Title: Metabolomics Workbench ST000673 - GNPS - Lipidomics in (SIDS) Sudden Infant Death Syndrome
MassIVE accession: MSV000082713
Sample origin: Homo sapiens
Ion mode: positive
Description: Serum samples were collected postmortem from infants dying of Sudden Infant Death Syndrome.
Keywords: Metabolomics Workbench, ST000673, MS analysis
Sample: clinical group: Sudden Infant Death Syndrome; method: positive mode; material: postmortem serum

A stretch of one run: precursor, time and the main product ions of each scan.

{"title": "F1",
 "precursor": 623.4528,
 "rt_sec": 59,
 "peakList": [[59.0547, 2], [89.0609, 1], [103.0783, 1], [115.1110, 1], [133.0852, 2], [145.1208, 2], [147.1033, 2], [159.1356, 2], [161.1181, 1], [177.1141, 1], [189.1496, 1], [191.1306, 1], [203.1662, 2], [217.1811, 1], [219.1581, 1], [235.1501, 1], [249.1720, 1], [277.1979, 1], [285.7107, 1], [291.2144, 1], [307.2090, 1], [307.7336, 1], [310.2285, 1], [314.7416, 1], [319.2523, 1], [336.7476, 2], [407.3081, 1], [437.1987, 2], [468.3524, 1], [501.3625, 1], [586.4122, 1], [606.2019, 1], [614.9412, 9], [615.4319, 1], [616.4407, 1], [623.4501, 100]]}

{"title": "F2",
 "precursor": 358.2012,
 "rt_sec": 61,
 "peakList": [[59.0656, 3], [91.0542, 6], [135.0724, 5], [149.0222, 11], [173.1322, 7], [205.0857, 5], [221.1175, 3], [229.0469, 8], [256.9632, 28], [265.0569, 4], [285.1149, 4], [305.2648, 4], [309.2069, 6], [313.1410, 25], [323.2162, 6], [323.2627, 3], [341.0929, 100], [341.1773, 4], [341.2312, 13], [358.2011, 69]]}

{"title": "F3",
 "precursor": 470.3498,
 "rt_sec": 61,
 "peakList": [[59.0530, 8], [74.1010, 4], [88.1146, 6], [89.0613, 5], [101.0556, 2], [102.1287, 3], [103.0750, 2], [133.0883, 7], [145.1210, 4], [147.1005, 3], [159.1355, 5], [161.1163, 2], [173.1540, 6], [177.1155, 3], [184.0718, 4], [185.0739, 4], [191.1284, 4], [203.1643, 4], [205.1390, 2], [217.1780, 3], [263.1333, 2], [263.1898, 3], [273.2650, 2], [291.2657, 4], [389.3410, 23], [393.3363, 5], [399.3323, 6], [407.3031, 3], [411.1139, 3], [416.3509, 8], [417.3362, 14], [435.3437, 11], [452.2988, 5], [453.3489, 24], [461.8341, 34], [470.3488, 100]]}

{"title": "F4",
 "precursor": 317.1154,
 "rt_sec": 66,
 "peakList": [[55.0526, 1], [57.0729, 2], [72.0877, 1], [83.0878, 1], [110.1029, 1], [121.0952, 1], [125.1308, 1], [133.0995, 1], [134.1024, 1], [196.9613, 1], [204.1871, 1], [214.9577, 2], [236.2449, 3], [239.1295, 1], [240.2330, 1], [246.2320, 2], [254.2464, 1], [256.9666, 7], [264.2369, 6], [282.2081, 4], [282.2509, 20], [300.1537, 1], [300.1635, 1], [300.2634, 15], [317.1137, 100]]}

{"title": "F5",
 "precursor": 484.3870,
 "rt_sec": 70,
 "peakList": [[88.0744, 4], [88.1133, 17], [89.0621, 6], [133.0869, 5], [245.2334, 3], [281.2444, 3], [301.2150, 4], [317.2509, 3], [327.1966, 3], [385.3469, 3], [389.3384, 8], [395.3322, 4], [397.1957, 3], [403.3589, 15], [413.3421, 24], [421.3670, 14], [431.3546, 37], [449.3587, 41], [467.3671, 93], [484.3866, 100]]}

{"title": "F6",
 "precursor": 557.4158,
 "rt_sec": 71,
 "peakList": [[59.0524, 4], [89.0600, 3], [101.1022, 4], [103.0758, 4], [159.1380, 5], [203.1614, 3], [217.1837, 3], [233.1733, 3], [361.2218, 5], [371.2141, 6], [372.2261, 9], [392.3605, 8], [468.3949, 11], [486.3960, 9], [497.1653, 3], [504.4146, 38], [522.4250, 100], [540.4318, 55], [548.8997, 18]]}

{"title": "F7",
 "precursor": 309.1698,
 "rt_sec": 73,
 "peakList": [[67.0619, 5], [69.0410, 5], [84.0850, 5], [89.0580, 11], [105.0675, 7], [112.0538, 5], [119.0858, 5], [130.0776, 5], [131.0905, 5], [133.0638, 100], [157.1018, 10], [159.1121, 16], [169.1098, 6], [172.0898, 4], [187.1257, 8], [193.1212, 6], [201.0936, 4], [231.1036, 76], [239.1596, 11], [240.1013, 4], [249.1093, 65], [277.1805, 11], [292.2560, 51]]}

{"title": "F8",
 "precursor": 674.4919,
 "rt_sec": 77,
 "peakList": [[89.0606, 1], [133.0860, 2], [159.1376, 1], [177.1109, 2], [287.2545, 1], [503.2999, 3], [555.1665, 1], [614.1758, 28], [616.1746, 10], [657.3756, 2], [657.4767, 6], [665.9729, 2], [674.4953, 100]]}

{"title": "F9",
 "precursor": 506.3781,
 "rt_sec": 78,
 "peakList": [[57.0746, 3], [59.0525, 7], [105.0724, 11], [115.1100, 3], [119.0504, 2], [133.0931, 2], [145.1201, 4], [147.1004, 5], [159.1364, 8], [161.1180, 4], [173.1531, 8], [189.1453, 4], [205.1435, 3], [217.1865, 2], [249.1111, 14], [319.2495, 5], [365.2647, 12], [369.1637, 3], [383.1607, 5], [448.3465, 4], [453.2912, 4], [467.3233, 3], [468.3552, 3], [471.3319, 5], [489.1765, 7], [489.2271, 55], [489.3406, 6], [497.8636, 34], [506.3794, 100]]}

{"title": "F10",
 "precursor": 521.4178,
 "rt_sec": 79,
 "peakList": [[86.0975, 3], [104.1080, 14], [105.1113, 4], [124.9998, 4], [184.0730, 100], [185.0762, 28], [338.2785, 3], [503.3320, 35]]}

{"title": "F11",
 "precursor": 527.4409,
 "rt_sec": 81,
 "peakList": [[59.0633, 28], [113.0972, 3], [219.1768, 4], [228.2009, 3], [287.2604, 1], [338.2788, 4], [342.1880, 4], [355.2845, 6], [385.2677, 6], [385.2790, 2], [386.2771, 45], [393.2835, 3], [404.2752, 2], [467.2500, 2], [468.2769, 16], [474.3558, 2], [509.2791, 21], [510.3751, 3], [510.4005, 3], [527.4424, 100]]}

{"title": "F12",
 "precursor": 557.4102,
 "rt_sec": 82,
 "peakList": [[344.2679, 4], [362.2752, 3], [380.2847, 5], [392.3607, 9], [394.3745, 4], [406.3754, 4], [468.3907, 6], [486.4037, 5], [504.4114, 26], [522.4225, 100], [540.4341, 35], [548.9051, 5], [557.4140, 37]]}

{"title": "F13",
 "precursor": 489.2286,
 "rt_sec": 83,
 "peakList": [[59.0629, 15], [105.0720, 3], [119.0482, 1], [119.0857, 6], [120.0889, 1], [136.0806, 1], [209.1199, 1], [237.1402, 1], [281.1484, 1], [285.2050, 1], [301.2151, 2], [319.0587, 2], [321.2452, 2], [341.1341, 2], [369.1601, 1], [392.3451, 3], [415.2210, 1], [416.2183, 5], [418.3534, 1], [418.3743, 5], [434.3860, 2], [436.3827, 3], [471.3522, 2], [472.2935, 25], [472.3729, 5], [487.6553, 1], [489.2242, 100]]}

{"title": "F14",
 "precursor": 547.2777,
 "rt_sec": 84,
 "peakList": [[59.0628, 4], [89.0611, 4], [119.0848, 5], [133.0863, 10], [177.1121, 6], [184.0722, 47], [185.0755, 11], [247.2006, 4], [248.2086, 6], [291.2337, 6], [292.2342, 11], [336.2620, 6], [403.2325, 10], [404.2354, 17], [529.3354, 4], [530.3743, 100], [547.2723, 43]]}

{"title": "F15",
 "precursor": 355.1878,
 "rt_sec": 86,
 "peakList": [[59.0631, 12], [81.0678, 5], [104.9909, 8], [105.0686, 12], [107.0877, 4], [119.0851, 23], [129.0660, 10], [131.0913, 9], [133.0624, 26], [135.0748, 13], [137.1378, 7], [159.1165, 62], [177.1281, 8], [187.0740, 60], [188.1113, 8], [199.0762, 8], [203.1463, 5], [221.1174, 38], [254.1413, 9], [267.1677, 3], [273.1745, 100], [295.2341, 20], [299.1942, 7], [337.2112, 11], [337.2929, 32], [355.1861, 89]]}

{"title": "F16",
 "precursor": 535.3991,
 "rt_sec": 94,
 "peakList": [[59.0632, 4], [104.1081, 2], [105.1087, 2], [191.1188, 1], [221.1590, 1], [221.1708, 1], [222.1532, 1], [229.0054, 1], [255.1544, 7], [283.1847, 3], [337.2388, 1], [339.2528, 5], [347.2875, 1], [373.2093, 1], [437.1912, 1], [446.3548, 1], [475.2203, 4], [475.2756, 1], [476.2211, 14], [479.2656, 1], [481.3752, 1], [499.3768, 1], [500.3858, 6], [517.3022, 1], [517.3423, 1], [517.3804, 3], [518.2352, 1], [518.2834, 1], [518.3509, 1], [518.3960, 5], [526.8827, 2], [535.3958, 100]]}

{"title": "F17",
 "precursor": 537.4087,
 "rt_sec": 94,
 "peakList": [[104.1082, 1], [117.0728, 1], [184.0690, 2], [209.1261, 2], [255.1457, 1], [279.2243, 1], [282.0475, 2], [331.2543, 2], [335.1718, 1], [337.2153, 5], [339.2501, 8], [347.3030, 3], [367.2050, 3], [370.2790, 2], [373.2188, 2], [389.3586, 3], [390.3516, 2], [393.2884, 2], [406.2927, 2], [420.3057, 2], [435.3929, 2], [436.1701, 2], [448.3609, 2], [466.3832, 5], [478.2150, 3], [484.3852, 7], [493.3117, 1], [501.4075, 1], [502.3975, 25], [519.3282, 2], [519.3999, 3], [519.4142, 1], [520.2984, 1], [520.3765, 2], [520.4072, 29], [537.4128, 100]]}

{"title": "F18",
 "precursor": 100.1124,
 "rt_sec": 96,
 "peakList": [[55.0575, 89], [58.0688, 3], [83.0872, 92], [100.1139, 100]]}

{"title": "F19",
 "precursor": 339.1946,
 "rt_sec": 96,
 "peakList": [[98.9730, 4], [133.0647, 41], [158.9909, 5], [175.1157, 4], [189.1271, 100], [219.0144, 9], [256.9612, 6], [283.1685, 33]]}

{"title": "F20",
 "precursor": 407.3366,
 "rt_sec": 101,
 "peakList": [[88.1146, 4], [89.0593, 12], [127.0863, 7], [133.0906, 12], [149.0303, 5], [155.0133, 40], [223.0693, 6], [224.0675, 12], [239.1478, 53], [264.1379, 3], [273.1738, 3], [282.0677, 3], [327.2094, 11], [327.2204, 6], [347.1372, 12], [347.1876, 100], [349.2112, 8], [372.2175, 4], [390.1876, 16]]}

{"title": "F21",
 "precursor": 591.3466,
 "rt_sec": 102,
 "peakList": [[59.0637, 5], [88.1127, 2], [165.0312, 2], [166.0344, 1], [183.0440, 2], [229.0026, 6], [340.2546, 2], [349.2130, 2], [435.1773, 5], [436.1732, 10], [438.7401, 2], [439.2386, 6], [470.3154, 2], [491.2271, 2], [492.2361, 8], [511.4492, 3], [518.3129, 2], [531.1054, 1], [531.1347, 1], [531.1834, 1], [531.3510, 1], [535.2738, 1], [538.4460, 1], [555.3201, 2], [555.4299, 1], [556.4399, 2], [559.3870, 3], [559.4077, 1], [573.4283, 4], [573.4573, 3], [574.3203, 1], [574.3849, 1], [574.4319, 1], [574.4744, 2], [589.4641, 1], [591.3408, 100]]}

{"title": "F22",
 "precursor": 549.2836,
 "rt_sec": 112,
 "peakList": [[59.0632, 12], [119.0856, 6], [120.0907, 2], [184.0740, 5], [185.0771, 1], [263.1313, 2], [264.1305, 2], [307.1191, 1], [397.2097, 1], [398.1964, 1], [435.1684, 3], [437.1939, 10], [489.3360, 2], [490.2422, 2], [493.2313, 1], [531.3593, 2], [531.4324, 2], [532.2770, 29], [549.2856, 100]]}

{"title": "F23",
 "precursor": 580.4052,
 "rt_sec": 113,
 "peakList": [[104.1088, 3], [184.0739, 14], [504.3501, 7], [518.2653, 3], [522.3577, 100], [545.4251, 3], [563.4269, 4], [580.4104, 32]]}

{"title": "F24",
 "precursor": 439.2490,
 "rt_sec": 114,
 "peakList": [[107.0857, 3], [119.0860, 3], [133.0638, 3], [135.0824, 6], [159.1146, 4], [207.0997, 6], [263.1273, 9], [305.1800, 4], [319.1939, 100], [320.1958, 4], [379.2144, 18], [439.2467, 93]]}

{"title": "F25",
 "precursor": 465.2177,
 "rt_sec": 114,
 "peakList": [[119.0877, 11], [131.0849, 4], [165.0440, 3], [167.0597, 4], [195.0376, 5], [195.1146, 3], [197.0699, 6], [213.0549, 3], [220.1264, 30], [222.1397, 4], [223.1476, 12], [225.0691, 7], [234.1397, 4], [235.1465, 100], [236.1541, 6], [237.1636, 30], [253.1600, 6], [259.0086, 6], [281.1065, 9], [299.1229, 5], [313.1343, 10], [325.2107, 3], [331.1452, 52], [412.3314, 4], [429.3375, 4], [448.2240, 4], [448.2450, 4], [448.3591, 8], [465.2247, 42]]}

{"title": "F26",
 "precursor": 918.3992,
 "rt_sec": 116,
 "peakList": [[59.0554, 1], [89.0635, 2], [133.0877, 5], [147.0982, 5], [159.1335, 2], [177.1103, 3], [426.3692, 2], [510.3600, 18], [518.3234, 4], [521.1196, 1], [594.1511, 6], [616.1504, 4], [638.1429, 27], [638.1681, 39], [656.1893, 6], [918.3865, 100]]}

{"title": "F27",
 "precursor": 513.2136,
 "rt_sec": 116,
 "peakList": [[457.1515, 100], [513.2146, 40]]}

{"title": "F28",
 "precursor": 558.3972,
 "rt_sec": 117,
 "peakList": [[119.0840, 3], [127.1117, 2], [149.1208, 2], [189.1609, 5], [207.1737, 10], [225.1820, 18], [243.1944, 7], [245.2295, 6], [261.2054, 23], [263.2305, 4], [263.2390, 5], [281.2477, 26], [299.2567, 7], [317.2690, 17], [335.2042, 2], [336.2348, 3], [339.2384, 2], [345.2740, 4], [417.3002, 22], [469.3966, 5], [487.4135, 13], [505.4263, 68], [513.3438, 8], [523.4327, 46], [532.3336, 4], [541.4401, 27], [558.3976, 100]]}

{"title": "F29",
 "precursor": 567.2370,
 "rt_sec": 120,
 "peakList": [[59.0650, 11], [319.1882, 2], [319.2061, 1], [422.3252, 4], [447.2934, 2], [480.3247, 2], [495.4318, 3], [496.3857, 3], [514.4333, 1], [526.2241, 7], [526.2531, 11], [531.4315, 3], [532.4404, 25], [549.4507, 8], [550.4359, 4], [567.2349, 100]]}

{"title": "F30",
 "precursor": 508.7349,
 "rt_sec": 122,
 "peakList": [[88.1134, 88], [104.1045, 10], [159.0821, 6], [184.0692, 5], [223.0464, 35], [284.1555, 17], [322.0210, 6], [323.0475, 12], [377.0877, 6], [378.0992, 11], [379.0953, 50], [435.1639, 29], [453.1234, 28], [491.2272, 100], [491.3913, 15]]}

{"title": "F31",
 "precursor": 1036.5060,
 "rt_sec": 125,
 "peakList": [[119.0859, 4], [397.2031, 6], [411.1791, 3], [531.2740, 100], [548.3017, 47], [1036.5118, 39]]}

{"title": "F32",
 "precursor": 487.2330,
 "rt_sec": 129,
 "peakList": [[69.0702, 1], [133.0391, 1], [135.1177, 1], [149.0359, 1], [151.0507, 5], [179.0019, 1], [197.0118, 1], [217.0990, 13], [235.1085, 26], [263.1258, 1], [281.0688, 23], [427.2100, 1], [427.2496, 2], [431.1696, 1], [444.2506, 1], [444.2678, 1], [469.2093, 1], [485.6834, 1], [487.2353, 100]]}

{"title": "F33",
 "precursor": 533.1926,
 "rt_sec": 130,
 "peakList": [[119.0855, 5], [161.0950, 11], [175.1100, 5], [231.1734, 25], [382.1835, 100], [473.2655, 4], [474.2671, 21], [533.1931, 71]]}

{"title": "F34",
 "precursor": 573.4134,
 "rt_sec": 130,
 "peakList": [[256.9569, 6], [317.1796, 18], [453.1828, 52], [511.3180, 9], [513.2251, 5], [513.3272, 23], [513.3521, 6], [531.1555, 11], [532.1695, 100], [537.3229, 5], [541.3923, 18], [555.4349, 18], [556.3142, 5]]}

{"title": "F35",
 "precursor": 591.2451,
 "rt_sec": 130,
 "peakList": [[59.0633, 29], [60.0646, 2], [119.0843, 2], [120.0870, 2], [289.1519, 4], [311.2155, 2], [339.2491, 11], [513.3177, 3], [531.1712, 2], [531.2535, 2], [531.3328, 4], [532.2632, 2], [532.2869, 2], [533.2985, 2], [533.3428, 4], [538.4326, 2], [556.4359, 2], [573.4364, 2], [574.4530, 4], [591.2416, 100]]}

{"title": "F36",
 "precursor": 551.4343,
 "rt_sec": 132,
 "peakList": [[119.0854, 7], [120.0902, 3], [161.0962, 4], [231.1745, 10], [232.1770, 10], [295.1942, 60], [382.1841, 26], [383.1855, 67], [491.3282, 3], [534.1939, 100], [534.2815, 22], [551.4340, 46]]}

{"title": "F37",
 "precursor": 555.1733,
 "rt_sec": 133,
 "peakList": [[404.1657, 21], [555.1738, 100]]}

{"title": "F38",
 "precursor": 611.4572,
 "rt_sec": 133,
 "peakList": [[279.2321, 4], [280.2349, 3], [295.1945, 100], [313.2041, 4], [355.2177, 12], [404.3633, 5], [551.4325, 99], [558.4509, 9], [569.4408, 3], [576.4700, 30], [594.4800, 21]]}

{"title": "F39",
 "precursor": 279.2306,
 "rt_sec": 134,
 "peakList": [[98.9770, 23], [121.0300, 3], [149.0229, 100], [158.9963, 19], [159.0313, 8], [173.0515, 4], [201.0460, 59], [205.0874, 11], [219.0144, 4], [237.0797, 4], [261.2207, 3], [279.2295, 32]]}

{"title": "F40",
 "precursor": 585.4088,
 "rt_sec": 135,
 "peakList": [[89.0608, 11], [133.0852, 34], [134.0891, 8], [177.1108, 19], [178.1136, 7], [221.1384, 4], [265.1669, 3], [283.1755, 5], [327.2057, 5], [328.2027, 5], [371.2267, 89], [372.2303, 100], [465.3206, 12], [550.4573, 4], [568.4514, 23], [585.4080, 20]]}
